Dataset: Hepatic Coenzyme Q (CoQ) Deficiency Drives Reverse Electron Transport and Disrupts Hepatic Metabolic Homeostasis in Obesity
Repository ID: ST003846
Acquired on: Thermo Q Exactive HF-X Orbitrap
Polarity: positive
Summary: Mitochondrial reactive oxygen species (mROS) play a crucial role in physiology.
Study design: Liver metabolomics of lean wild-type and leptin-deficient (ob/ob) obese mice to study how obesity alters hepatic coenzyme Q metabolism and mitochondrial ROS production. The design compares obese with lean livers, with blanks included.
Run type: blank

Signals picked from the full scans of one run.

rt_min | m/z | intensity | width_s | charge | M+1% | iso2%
12.54 | 196.918 | 9.0e3 | 23 | - | - | -
12.54 | 293.209 | 8.9e3 | 7 | - | - | -
12.56 | 144.950 | 2.5e4 | 42 | - | - | -
12.56 | 115.955 | 2.4e4 | 139 | - | - | -
12.56 | 139.972 | 1.8e4 | 40 | - | - | -
12.56 | 410.852 | 1.7e4 | 49 | - | - | -
12.56 | 204.016 | 1.6e4 | 33 | - | - | -
12.56 | 444.932 | 1.6e4 | 39 | - | - | -
12.56 | 181.982 | 1.6e4 | 39 | - | - | -
12.56 | 242.106 | 1.1e4 | 75 | - | - | -
12.56 | 303.903 | 1.1e4 | 21 | - | - | -
12.56 | 310.132 | 1.0e4 | 8 | - | - | -
12.56 | 332.953 | 1.0e4 | 8 | - | - | -
12.59 | 178.116 | 2.9e4 | 480 | - | - | -
12.59 | 139.988 | 1.5e4 | 40 | - | - | -
12.59 | 418.848 | 1.0e4 | 12 | - | - | -
12.61 | 426.883 | 1.9e4 | 43 | - | - | -
12.61 | 375.099 | 1.7e4 | 70 | - | - | -
12.61 | 138.092 | 1.3e4 | 540 | - | - | -
12.61 | 158.166 | 1.0e4 | 15 | - | - | -
12.61 | 284.207 | 9.4e3 | 12 | - | - | -
12.63 | 368.841 | 1.4e4 | 131 | - | - | -
12.63 | 336.153 | 1.2e4 | 32 | - | - | -
12.63 | 131.118 | 1.1e4 | 45 | - | - | -
12.63 | 394.887 | 1.1e4 | 15 | - | - | -
12.63 | 200.005 | 1.1e4 | 11 | - | - | -
12.63 | 224.129 | 9.9e3 | 12 | - | - | -
12.63 | 198.160 | 8.9e3 | 37 | - | - | -
12.65 | 213.970 | 2.8e4 | 35 | - | - | -
12.65 | 297.992 | 2.0e4 | 32 | - | - | -
12.65 | 279.942 | 1.8e4 | 67 | - | - | -
12.65 | 181.974 | 1.6e4 | 43 | - | - | -
12.65 | 256.965 | 1.3e4 | 26 | - | - | -
12.65 | 393.210 | 1.3e4 | 50 | - | - | -
12.65 | 220.991 | 1.0e4 | 12 | - | - | -
12.68 | 189.074 | 3.2e4 | 472 | - | - | -
12.68 | 214.954 | 1.6e4 | 44 | - | - | -
12.68 | 209.102 | 1.4e4 | 75 | - | - | -
12.68 | 153.074 | 1.3e4 | 75 | - | - | -
12.68 | 321.953 | 1.3e4 | 36 | - | - | -
